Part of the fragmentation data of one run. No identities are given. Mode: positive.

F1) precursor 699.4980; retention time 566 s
115.1102,33
173.1547,64
214.1556,32
233.1703,27
243.1770,23
369.2611,27
429.2943,24
687.4934,46
688.0005,50
688.4932,50
696.0093,709
696.5100,999
696.8420,22
697.0129,585
697.5132,235
699.4917,259

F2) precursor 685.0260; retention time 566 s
115.1115,130
117.0923,87
173.1542,480
174.1619,79
175.1339,111
214.1546,54
231.1952,324
232.1953,79
233.1746,156
241.2004,56
243.1755,60
250.1999,59
269.7199,214
270.2226,80
272.1997,59
289.2346,80
291.2198,70
298.7410,100
299.2432,110
327.7635,86
356.7799,54
357.2826,60
359.2558,57
371.2462,67
385.7958,89
681.5662,51
683.5051,54
685.0193,999

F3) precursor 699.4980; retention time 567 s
115.1115,35
173.1537,54
214.1558,21
231.1943,45
243.1774,20
272.1965,23
369.2635,27
687.9979,35
696.0090,684
696.5117,999
697.0125,507
697.5142,193
699.4899,252

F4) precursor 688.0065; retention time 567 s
99.0810,90
115.1120,291
117.0918,275
173.1553,842
174.1581,228
214.1537,102
231.1950,268
233.1752,341
243.1758,106
269.7235,208
270.2198,99
272.1977,185
289.2357,118
290.2404,115
298.7360,196
299.2389,159
301.2113,175
327.7627,226
347.2811,83
357.2816,85
385.8025,127
405.3150,76
444.3473,78
601.4312,85
685.0174,999
685.5174,750
686.0231,471
687.9976,305

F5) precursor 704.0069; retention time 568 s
107.9672,175
123.9436,168
140.1167,183
173.1625,351
174.1547,259
231.1950,267
255.2299,168
280.1812,175
281.1338,168
284.2761,191
284.8217,198
291.2151,191
309.2773,580
326.2830,175
337.0981,252
365.1358,999
366.1364,244
482.9639,175
693.5333,175
699.0292,168
699.5370,183
699.9924,694
700.4951,526
701.0095,267
701.5187,206

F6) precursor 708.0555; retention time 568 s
115.1145,98
174.1592,98
223.1340,94
231.1943,115
233.1846,98
282.1682,128
289.2305,94
312.7580,106
324.3036,149
338.2197,98
365.1368,502
366.1405,251
503.2892,128
578.9123,98
626.5180,102
700.5406,98
700.8154,115
703.9990,234
704.4941,485
704.9044,132
704.9968,510
705.5028,281
705.6035,149
706.0008,106
706.2563,98
706.4735,740
708.0491,999

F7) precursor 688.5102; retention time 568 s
115.0748,82
115.1124,470
117.0915,266
173.1540,794
175.1345,166
214.1557,134
231.1959,516
232.1961,173
233.1757,200
243.1739,96
269.7189,240
270.2248,162
272.2028,115
272.7036,96
289.2388,136
291.2199,154
298.7391,244
299.7407,90
301.2165,96
309.2234,104
327.7598,137
330.2361,122
367.2682,86
685.0174,904
685.5198,999
686.0197,426
686.5134,163
688.5015,131

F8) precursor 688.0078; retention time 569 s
115.1117,378
117.0912,209
173.1538,807
174.1584,137
175.1337,125
231.1959,297
233.1740,245
234.1784,62
241.2003,86
243.1767,69
269.7198,280
270.2209,92
272.1958,116
289.2361,149
291.2155,100
298.7384,249
299.2459,84
301.2195,111
327.7622,121
328.2618,69
330.2380,119
347.2805,77
356.7829,100
429.2805,73
480.3887,62
685.0187,999
685.5189,900
686.0197,312

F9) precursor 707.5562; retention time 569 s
101.0978,54
115.1120,71
173.1539,138
222.1374,43
231.1995,80
255.2350,43
280.1814,43
289.2353,69
365.1337,314
366.1348,90
607.8766,43
685.0178,60
690.1137,45
703.9943,382
704.4949,399
704.9962,520
705.4934,196
705.7888,45
706.0012,49
707.5494,999

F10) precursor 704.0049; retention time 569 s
117.0933,77
233.1778,64
247.2092,60
307.2701,60
309.2754,117
337.1056,60
365.1372,192
563.3713,55
659.9647,55
695.4910,97
699.5019,97
699.9858,314
700.4922,254
700.9918,97
701.9099,55
703.9967,999

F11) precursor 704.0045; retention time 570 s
115.1112,42
117.0967,39
173.1538,100
233.1763,57
261.7153,38
271.1341,42
282.2552,51
289.2353,50
365.1348,136
366.1404,66
367.2566,38
405.3136,57
521.3157,42
562.3479,39
694.8958,38
695.4905,82
699.0340,45
699.4891,43
699.9918,343
700.4914,332
700.7344,38
700.9929,147
701.5209,111
703.9946,999

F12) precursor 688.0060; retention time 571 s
115.1123,279
116.1165,76
117.0913,176
173.1549,717
174.1562,106
175.1332,66
214.1529,66
231.1956,299
233.1743,201
243.1760,103
269.7194,237
270.2209,114
272.1959,102
289.2370,188
298.7412,256
299.2422,76
301.2197,76
327.7620,224
328.2633,111
330.2375,107
347.2778,115
356.7839,105
357.2814,67
386.3048,73
685.0205,999
685.5191,731
686.0209,438
687.9965,280

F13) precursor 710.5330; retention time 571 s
107.9612,62
117.0879,91
133.0815,80
173.1565,110
192.9496,67
214.1508,59
232.1113,64
284.2562,64
300.2287,59
365.1355,222
366.1368,110
662.9817,70
685.0187,83
693.5547,72
699.0317,96
701.1412,62
702.4684,62
704.9789,67
706.4764,222
706.9774,225
707.4752,429
707.5446,999
707.9766,107
708.0464,994
708.3561,62
708.4738,104
708.5491,541
710.5246,394

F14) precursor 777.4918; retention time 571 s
123.9415,80
147.1115,76
173.1488,80
174.1601,87
175.1401,91
214.1479,95
227.2079,106
231.2005,118
243.1622,80
339.9516,87
371.8237,95
482.3790,76
491.8612,84
586.4136,76
693.5371,110
696.0136,160
696.5095,144
697.5203,114
698.4875,999
698.9850,589
699.4886,452
700.1150,84
701.0096,91
743.1732,95
768.0493,84
774.8801,99
775.0400,160
775.5710,133

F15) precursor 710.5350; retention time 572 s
115.1149,110
117.0926,90
173.1530,134
205.0473,63
217.1815,71
243.1747,74
358.7606,68
365.1369,315
366.1400,252
501.8724,60
661.4727,60
685.0122,60
685.5141,60
697.5925,63
699.0392,93
700.0206,77
706.4819,235
706.9747,345
707.4835,205
707.5475,982
707.9841,123
708.0497,999
708.2161,63
708.3799,60
708.4445,77
708.5496,443
708.9829,115
710.5259,402

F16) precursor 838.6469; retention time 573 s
115.0735,64
117.0935,133
173.1559,110
174.1595,61
175.1316,102
231.1946,79
270.7252,69
281.2343,77
285.2662,59
289.2296,56
337.1080,82
347.2745,102
369.2599,77
486.3567,56
554.7552,56
675.4438,61
698.4853,113
698.9954,120
699.4810,56
717.9824,69
747.9236,56
756.5719,59
775.3234,64
835.5400,67
835.8670,61
836.0443,74
836.5428,87
838.6371,999

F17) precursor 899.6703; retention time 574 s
115.1125,143
116.1165,41
117.0911,94
145.1217,37
159.1345,49
173.1536,269
174.1606,63
175.1330,117
185.1391,71
215.1616,51
231.1973,178
233.1757,57
283.2630,37
284.2586,35
284.8096,43
312.2944,43
359.2804,35
371.2402,40
375.9179,40
487.1680,35
545.3760,37
698.5005,48
809.9067,38
896.4386,52
896.6776,999
897.1810,916
897.4843,41
897.6818,595

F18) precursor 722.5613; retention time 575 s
115.1131,76
117.0897,64
119.0831,48
173.1535,168
229.2128,52
231.1935,138
233.1773,58
298.7494,50
307.2571,80
337.1120,78
365.1330,58
505.3392,70
705.4862,50
714.2209,48
714.5461,68
718.5204,48
718.6484,58
720.2102,68
720.8683,86
721.0572,62
722.5557,999

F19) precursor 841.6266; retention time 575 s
101.0979,70
115.0500,67
115.1142,198
117.0909,277
173.1536,221
214.1509,64
227.2017,76
231.1952,169
233.1748,128
255.1627,64
289.2322,93
298.7391,79
340.1461,70
356.7788,67
365.1385,105
365.2365,67
369.2617,67
425.3383,67
486.8083,67
572.3972,73
677.4689,70
715.0075,70
838.6365,780
838.9053,76
839.1351,999
839.2955,96
839.6342,565
841.6191,681

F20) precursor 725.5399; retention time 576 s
97.0983,57
117.0897,157
119.0875,66
173.1521,95
175.1292,102
203.1585,55
269.8721,55
281.2476,116
298.7361,62
311.2133,97
384.0993,62
390.7793,57
410.6691,57
410.9109,64
543.3851,74
645.0095,59
698.4889,57
714.0284,159
714.5432,83
716.5179,62
720.7445,59
721.8605,100
722.5517,999
723.0543,871
723.1924,59
723.3335,76
723.5590,418
725.5324,567

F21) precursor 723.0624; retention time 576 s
107.9674,40
115.1123,83
117.0911,108
173.1565,103
174.1576,40
175.1315,37
214.1654,34
231.1956,65
233.1732,28
283.2642,75
289.2466,31
298.7506,29
307.2626,28
327.7632,45
357.2897,28
484.3286,27
671.1310,27
714.0371,59
714.5418,96
715.5432,40
717.0155,29
720.0133,29
720.2020,40
720.5339,44
720.6346,45
721.0516,57
721.3195,134
723.0549,999

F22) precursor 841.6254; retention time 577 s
115.1140,68
117.0924,137
159.1446,47
173.1526,149
174.1569,43
177.1112,55
203.1613,43
227.1955,73
228.1995,85
231.1937,83
233.1752,135
287.1901,45
298.7440,49
320.8974,58
327.7682,51
331.2164,43
344.7781,49
427.3029,51
429.2686,73
686.9111,45
744.4314,49
834.1146,45
838.5530,55
838.6379,719
838.8232,53
839.1378,999
839.6405,619
841.6156,756

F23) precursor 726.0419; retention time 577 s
115.1126,55
117.0909,109
159.1403,49
173.1553,126
174.1602,53
175.1332,65
214.1538,67
233.1792,56
243.1809,44
269.7204,42
328.2553,38
337.1050,55
365.3064,39
371.2441,39
385.8039,38
443.8764,38
578.4874,38
714.0300,73
714.5364,47
716.5073,71
717.5135,58
722.5494,520
722.8542,55
723.0518,999
723.2521,39
723.5573,500
724.0568,211
726.0353,350

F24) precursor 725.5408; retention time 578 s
115.0733,25
115.1120,38
117.0922,82
173.1533,130
175.1330,30
231.1960,65
233.1750,47
538.4451,23
714.0330,43
714.5370,37
716.5204,24
721.5368,25
722.5533,999
722.9392,23
723.0538,833
723.5558,385
725.5321,498

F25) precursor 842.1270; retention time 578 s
115.0734,44
115.1101,120
117.0912,158
149.1368,48
159.1320,44
173.1541,257
174.1582,118
175.1301,46
185.1336,44
231.1966,201
249.0758,44
269.2550,52
283.2683,58
349.2556,68
614.4877,48
698.5011,44
727.5173,64
756.0850,54
833.5844,62
838.6354,766
838.7538,60
838.9252,64
839.0619,68
839.1384,999
839.6381,777
840.1395,340
840.6253,137
842.1180,364

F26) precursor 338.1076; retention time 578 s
148.1164,241
153.0886,301
252.8806,265
269.8687,253
293.2832,265
301.2182,229
319.2825,229
338.1060,999

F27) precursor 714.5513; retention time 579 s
115.1134,247
173.1532,829
177.1137,132
197.1227,132
231.1967,165
250.2023,137
269.7171,176
270.2136,170
272.6978,159
289.2412,176
291.2204,148
298.7375,258
299.2408,192
299.7500,126
328.2650,253
330.2346,132
330.2635,170
330.7407,137
366.1411,214
383.9081,143
385.7963,198
388.2795,132
444.3412,225
503.3609,148
708.8323,154
711.5499,192
712.8466,209
714.5408,999

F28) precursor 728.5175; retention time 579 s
115.1119,41
117.0918,23
173.1534,53
214.1555,23
243.1766,22
272.1985,32
289.2378,20
311.2206,24
330.7370,30
369.2607,28
427.2976,22
620.4454,21
716.5125,41
717.0148,31
717.5194,30
725.0297,846
725.5323,999
725.6664,20
726.0331,669
726.5330,239
728.5107,159

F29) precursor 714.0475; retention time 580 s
115.1109,177
117.0905,130
159.1414,86
173.1546,454
174.1559,101
175.1344,84
214.1625,53
231.1946,245
233.1770,105
269.7198,214
272.1972,74
289.2338,58
290.2381,66
291.2276,101
298.7446,121
299.2427,156
327.7624,84
347.2698,60
356.7737,68
357.2879,80
377.1988,58
385.8047,86
423.8283,58
437.2455,55
480.3922,60
680.4909,62
711.8848,97
714.0384,999

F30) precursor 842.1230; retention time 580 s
115.1109,150
117.0922,128
173.1545,190
174.1584,106
175.1333,67
185.1404,28
231.1951,93
232.1976,46
233.1764,66
289.2353,76
389.2480,31
429.2864,32
445.3164,27
553.3605,32
830.1115,36
831.3206,27
838.1413,43
838.4266,45
838.6333,586
839.1413,999
839.3381,39
839.4973,31
839.6377,649
839.7190,67
839.8047,28
840.1409,281
840.2656,35
842.1176,409

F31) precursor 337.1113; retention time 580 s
107.9686,47
151.0977,50
152.0180,52
184.8943,65
294.1828,60
335.2306,57
337.1068,999

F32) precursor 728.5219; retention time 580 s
115.1119,31
173.1528,80
214.1566,26
231.1984,30
243.1766,23
272.1979,25
371.2411,36
429.2805,22
724.5556,30
725.0306,633
725.5321,999
726.0336,541
726.5350,161
728.5118,286

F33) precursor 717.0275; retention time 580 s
115.1117,210
117.0909,420
159.1357,109
173.1549,344
174.1552,186
175.1361,145
231.1947,191
233.1740,213
269.7195,147
270.2219,202
272.1969,156
289.2365,104
291.2149,134
298.7398,221
307.2638,115
328.2657,136
330.2347,101
347.2827,134
356.7863,145
377.1933,126
385.8062,147
423.8265,134
465.3412,101
483.3753,90
714.0405,898
714.5415,999
715.0432,311
717.0212,314

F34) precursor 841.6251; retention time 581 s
115.0767,56
115.1124,101
116.1132,31
117.0902,85
157.1221,31
173.1550,345
174.1587,48
175.1316,52
231.1966,107
233.1793,101
289.2392,53
347.2808,31
407.3000,39
429.2872,47
727.5094,96
727.9938,36
830.6030,28
831.1348,29
831.6277,31
834.5981,30
836.0299,29
838.6385,941
839.0286,51
839.1395,999
839.2927,44
839.4070,30
839.6406,679
841.6149,667

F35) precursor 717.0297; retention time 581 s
115.1131,242
117.0912,199
157.1221,101
173.1538,712
175.1339,117
231.1968,442
232.2003,145
233.1751,158
241.1989,129
269.7204,158
272.2009,93
289.2391,218
291.2137,119
298.7387,121
301.2153,84
307.2626,110
327.7604,97
337.2698,123
347.2744,91
356.7829,97
359.7593,127
385.8058,95
405.3161,110
713.9129,86
714.0365,833
714.5389,999
715.0428,391
717.0195,252

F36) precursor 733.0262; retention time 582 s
95.0871,60
115.1119,123
159.1371,57
173.1526,115
227.2036,55
233.1685,65
255.2278,60
261.2094,55
289.2413,63
309.2774,130
309.7000,68
310.2870,94
337.2301,57
435.3105,55
447.2548,65
559.4667,57
561.3515,83
725.0262,133
727.9307,60
729.0123,235
729.5163,175
730.0181,130
730.5433,138
730.5572,117
730.9161,55
731.1849,63
733.0179,999

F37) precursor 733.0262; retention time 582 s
107.9673,64
117.0911,67
133.0654,67
207.1020,64
231.2004,112
233.1817,76
260.9231,64
269.2423,97
280.1780,61
308.8710,64
413.1300,64
561.8810,61
717.4542,76
719.9593,67
725.1164,67
725.9946,64
728.0980,82
728.5045,67
729.0066,446
729.5198,434
730.5229,115
731.0115,64
733.0190,999

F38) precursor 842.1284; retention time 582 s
115.0742,33
115.1125,135
117.0916,92
157.1230,46
173.1542,206
174.1511,37
175.1343,53
217.1784,36
231.1969,47
233.1738,64
349.2494,31
369.2547,45
371.2452,32
429.2868,37
447.2837,36
498.4039,33
538.4255,34
728.0045,47
830.1403,44
831.1173,37
838.6363,837
839.1371,999
839.3088,32
839.4532,36
839.6384,712
839.9598,33
840.1388,293
842.1165,354

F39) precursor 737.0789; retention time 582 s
100.0908,125
115.1123,204
116.1171,125
173.1543,222
174.1539,102
175.1332,166
191.9043,102
242.1741,143
255.2285,139
291.2211,116
309.7066,125
418.2902,102
563.4042,106
699.0840,111
719.5184,139
725.5447,97
733.0295,116
733.5156,610
733.8971,116
734.0095,486
734.2064,162
734.2461,125
734.5121,398
734.6179,134
734.8065,120
735.0166,250
735.1514,125
735.4930,999

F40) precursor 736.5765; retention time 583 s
107.9654,62
115.1119,91
117.0921,69
141.1187,62
173.1548,98
175.1346,55
175.9513,53
189.1548,57
243.9362,53
251.1664,53
289.2397,57
290.2469,53
341.7645,53
347.2755,79
445.2507,69
620.3755,57
724.5095,88
732.4474,55
732.7488,55
733.0156,366
733.1148,88
733.5164,483
733.6022,55
733.6514,72
734.0209,378
734.5203,194
735.0310,79
736.5673,999

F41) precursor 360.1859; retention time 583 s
105.0353,150
106.0403,52
107.9673,49
138.9800,52
158.9713,49
163.0327,52
163.0748,999
164.0794,101
228.0160,52
288.1203,57

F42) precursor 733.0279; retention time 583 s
115.0783,156
115.1113,383
116.1121,149
117.0916,337
173.1533,422
227.2013,195
231.1954,201
233.1763,273
255.2301,221
256.2394,149
269.2508,299
430.2721,156
559.3575,214
724.4911,214
728.5152,318
728.9381,175
729.0115,999
729.5155,870
730.0229,350
730.2700,266
730.5377,292
731.3825,162

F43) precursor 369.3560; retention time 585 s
109.1045,310
123.1178,324
129.0574,310
129.9915,338
133.1021,380
147.1188,464
162.9060,267
175.0297,281
184.8905,295
219.2078,281
233.2304,690
257.2305,352
284.1892,281
284.8136,211
287.2776,352
287.9688,295
324.3236,253
367.1465,380
367.2094,211
367.4091,281
369.3572,999

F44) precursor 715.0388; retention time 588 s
115.1114,405
117.0913,308
173.1552,999
174.1551,158
175.1319,167
231.1935,669
232.2001,141
233.1769,233
269.7215,220
289.2373,299
291.2191,207
298.7405,392
301.2211,304
301.7187,246
327.7595,656
328.2633,180
330.2417,211
330.7362,202
356.7807,224
385.8078,286
397.2788,176
415.3286,150
427.2990,150
503.3609,189
543.3937,176
603.4146,158
713.0441,158
715.0420,612

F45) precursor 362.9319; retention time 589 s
90.9741,181
105.0354,233
106.0384,181
107.9654,164
129.9863,138
141.0693,164
141.1142,215
158.9638,146
163.0758,999
176.9631,207
226.9519,319
243.0973,164
278.8355,172
300.8700,190

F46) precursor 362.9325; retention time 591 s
105.0376,291
106.0381,278
158.9621,236
163.0757,486
164.0780,472
226.9530,999
286.6917,264
360.1289,319
361.2366,305

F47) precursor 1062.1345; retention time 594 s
99.0752,54
112.0885,111
113.0880,62
141.1140,999
141.1425,57
142.1173,131
289.1510,57
418.8724,60
467.1530,54
613.0153,65
619.7331,60
993.1470,57
1026.0392,54

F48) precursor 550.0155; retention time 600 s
115.9608,361
117.9590,87
131.9760,79
133.9671,137
299.9324,79
365.8633,79
387.4611,83
459.7907,87
473.3910,87
497.7828,79
503.4321,101
509.9890,79
512.7039,87
517.9255,90
525.9908,123
526.9966,999
527.4951,317
527.6397,79
527.9926,188
533.9910,79
537.0042,159
537.4982,198
538.0125,94
538.4979,699
538.9996,418
539.5041,512
539.9993,133
540.4986,256

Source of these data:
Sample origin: Homo sapiens
Instrument: maXis
Material: skin swab
Data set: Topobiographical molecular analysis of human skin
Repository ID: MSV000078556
